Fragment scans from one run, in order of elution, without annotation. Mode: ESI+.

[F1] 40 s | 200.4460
++++ (70-100%): 80.9484, 118.8806. ++ (10-30%): 195.9280. + (0-10%): 82.9454, 84.9602, 177.9174.

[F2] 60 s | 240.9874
++++ (70-100%): 84.9602, 180.9842. +++ (30-70%): 162.9736. ++ (10-30%): 102.9706. + (0-10%): 120.9811, 198.9947, 223.1077.

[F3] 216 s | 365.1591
++++ (70-100%): 329.1407, 347.1101, 347.1559. +++ (30-70%): 173.0960, 213.0913, 213.1276, 227.1073, 231.1008, 241.1220, 259.1317, 283.1329, 301.1454, 320.1515, 348.1491.

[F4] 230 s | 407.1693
++++ (70-100%): 389.1155, 389.1659. +++ (30-70%): 109.0649, 187.1115, 211.1117, 237.1270, 255.1384, 283.1326, 307.1320, 325.1447, 343.1181, 343.1518, 361.1311, 371.1499.

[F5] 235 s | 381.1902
++++ (70-100%): 327.1595, 345.1704, 363.1411. +++ (30-70%): 229.1219, 257.1169, 267.1380, 285.1486, 299.1283, 309.1479, 317.1393, 345.1335, 346.1317, 363.1816, 364.1399.

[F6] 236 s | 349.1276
++++ (70-100%): 349.1321. +++ (30-70%): 285.1494, 303.1244, 331.1219, 331.1600. ++ (10-30%): 173.0960, 201.0907, 215.1065, 229.1213, 243.1010, 243.1379, 285.1138, 313.1116, 313.1429.

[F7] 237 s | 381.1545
++++ (70-100%): 381.1523. +++ (30-70%): 211.1117, 215.1066, 229.1226, 257.1169, 299.1281, 317.1393, 345.1328, 363.1442, 364.1393. ++ (10-30%): 243.1014, 271.1330, 345.1728, 346.1315.

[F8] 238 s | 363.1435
++++ (70-100%): 363.1483. +++ (30-70%): 345.1369. ++ (10-30%): 173.0959, 211.1117, 215.1060, 229.1222, 239.1060, 257.1161, 281.1184, 299.1292, 317.1419, 327.1240, 327.1590, 345.1794.

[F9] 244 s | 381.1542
++++ (70-100%): 317.1386, 345.1345, 363.1428. +++ (30-70%): 173.0962, 215.1070, 229.1216, 239.1065, 257.1165, 271.1333, 275.1283, 299.1279, 335.1482, 346.1317, 364.1413.

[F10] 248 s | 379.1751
++++ (70-100%): 361.1288, 361.1678. +++ (30-70%): 187.1117, 227.1064, 229.1219, 241.1212, 255.1377, 269.1170, 297.1481, 315.1231, 315.1594, 333.1340, 343.1157, 343.1551.

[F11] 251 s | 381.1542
++++ (70-100%): 363.1418, 381.1516. +++ (30-70%): 173.0963, 187.1116, 211.1119, 215.1067, 229.1215, 257.1173, 271.1331, 299.1283, 317.1385, 335.1505, 345.1338, 364.1411.

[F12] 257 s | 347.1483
++++ (70-100%): 347.1533. ++ (10-30%): 199.1116, 227.1060, 241.1217, 255.1370, 283.1333, 301.1452, 311.1278, 329.1426. + (0-10%): 133.1010, 171.1165, 195.1163, 213.1270, 287.1290.

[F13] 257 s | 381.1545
++++ (70-100%): 381.1512. +++ (30-70%): 257.1173, 271.1333, 299.1286, 317.1387, 345.1331, 346.1330, 363.1419, 364.1423. ++ (10-30%): 173.0962, 187.1115, 201.0907, 229.1223, 345.1695.

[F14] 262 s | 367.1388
++++ (70-100%): 349.1282, 367.1342. +++ (30-70%): 173.0957, 187.1113, 215.1063, 243.1017, 243.1380, 285.1485, 303.1234, 303.1593, 321.1339, 331.1172, 331.1541, 349.1664.

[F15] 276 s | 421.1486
++++ (70-100%): 421.1464. +++ (30-70%): 403.1382, 403.1851. ++ (10-30%): 135.0806, 227.1068, 241.1218, 269.1173, 339.1281, 339.1546, 357.1320, 357.1696, 375.1376, 385.1201, 385.1681.

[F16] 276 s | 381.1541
++++ (70-100%): 363.1436, 381.1507. +++ (30-70%): 229.1220, 257.1168, 271.1328, 275.1279, 299.1276, 299.1638, 317.1385, 327.1591, 345.1328, 345.1698, 346.1313, 364.1414.

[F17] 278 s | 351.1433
++++ (70-100%): 351.1424. +++ (30-70%): 199.1117, 227.1066, 245.1169, 269.1174, 287.1277, 305.1384, 315.1230, 333.1337. ++ (10-30%): 157.1012, 217.1220, 241.1224, 273.1120, 333.1704.

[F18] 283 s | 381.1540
++++ (70-100%): 363.1410, 381.1503. +++ (30-70%): 173.0958, 215.1064, 229.1220, 257.1168, 271.1330, 299.1277, 317.1381, 335.1497, 345.1333, 345.1702, 363.1873, 364.1406.

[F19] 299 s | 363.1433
++++ (70-100%): 363.1424. +++ (30-70%): 299.1277, 317.1386, 345.1335, 345.1705. ++ (10-30%): 167.0705, 187.1114, 229.1223, 257.1169, 271.1329, 281.1534, 299.1638, 327.1228, 327.1595.

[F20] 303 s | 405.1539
++++ (70-100%): 405.1526. +++ (30-70%): 387.1434, 387.1820. ++ (10-30%): 135.0806, 227.1068, 281.1492, 299.1286, 313.1433, 323.1642, 341.1388, 341.1756, 359.1472, 369.1273, 369.1724.

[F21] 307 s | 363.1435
++++ (70-100%): 363.1421. +++ (30-70%): 271.1329, 299.1277, 299.1640, 317.1385, 327.1593, 345.1330, 345.1703. ++ (10-30%): 211.1120, 215.1065, 229.1227, 257.1171, 257.1535, 327.1227.

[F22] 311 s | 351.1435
++++ (70-100%): 333.1331, 351.1424. +++ (30-70%): 171.1166, 199.1114, 217.1221, 243.1380, 245.1168, 259.1325, 287.1280, 287.1638, 305.1385, 315.1229, 315.1595, 333.1708.

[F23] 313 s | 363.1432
++++ (70-100%): 363.1422. +++ (30-70%): 299.1281, 299.1645, 317.1386, 327.1596, 345.1332, 345.1704. ++ (10-30%): 187.1117, 229.1220, 239.1428, 255.1379, 257.1174, 271.1332, 327.1230.

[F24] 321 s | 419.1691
++++ (70-100%): 419.1682. +++ (30-70%): 401.1541. ++ (10-30%): 123.0806, 135.0805, 215.1070, 267.1381, 295.1332, 309.1487, 313.1436, 337.1430, 355.1544, 373.1650, 383.1434, 401.2070.

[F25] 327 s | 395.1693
++++ (70-100%): 360.1499, 377.1584. +++ (30-70%): 109.0650, 133.1012, 173.0961, 243.1375, 271.1329, 285.1487, 313.1432, 331.1541, 342.1410, 349.1663, 359.1465, 378.1579.

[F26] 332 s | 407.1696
++++ (70-100%): 407.1639. +++ (30-70%): 283.1328, 301.1434, 325.1435, 343.1540, 371.1441, 389.1549, 389.1971. ++ (10-30%): 177.0904, 187.1115, 255.1383, 361.1644, 371.1903, 390.1570.

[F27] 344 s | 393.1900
++++ (70-100%): 375.1430, 375.1805, 393.1888. +++ (30-70%): 109.0652, 161.0958, 173.0962, 255.1373, 269.1523, 311.1637, 315.1592, 329.1379, 329.1750, 347.1475, 357.1700.

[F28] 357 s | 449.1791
++++ (70-100%): 449.1753. ++ (10-30%): 109.0650, 119.0857, 123.0805, 133.1012, 161.0960, 173.0958, 175.1119, 367.1891, 385.1585, 387.1791, 413.1983, 431.1596, 431.2087.

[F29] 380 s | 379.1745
++++ (70-100%): 361.1638, 379.1731. +++ (30-70%): 175.1115, 255.1379, 269.1537, 273.1482, 297.1483, 315.1588, 333.1693, 343.1537, 344.1544, 362.1649. ++ (10-30%): 119.0856, 361.2014.

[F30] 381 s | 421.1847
++++ (70-100%): 403.1699, 421.1822. +++ (30-70%): 109.0651, 119.0859, 123.0805, 135.0804, 161.0962, 187.1121, 297.1488, 315.1590, 357.1691, 385.1577, 385.2061, 403.2143.

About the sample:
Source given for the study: environmental samples
Acquired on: Q Exactive
Preparation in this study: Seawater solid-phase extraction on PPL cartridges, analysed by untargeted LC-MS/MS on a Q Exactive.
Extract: PPL solid-phase extraction
Material: coastal sea water DOM
Data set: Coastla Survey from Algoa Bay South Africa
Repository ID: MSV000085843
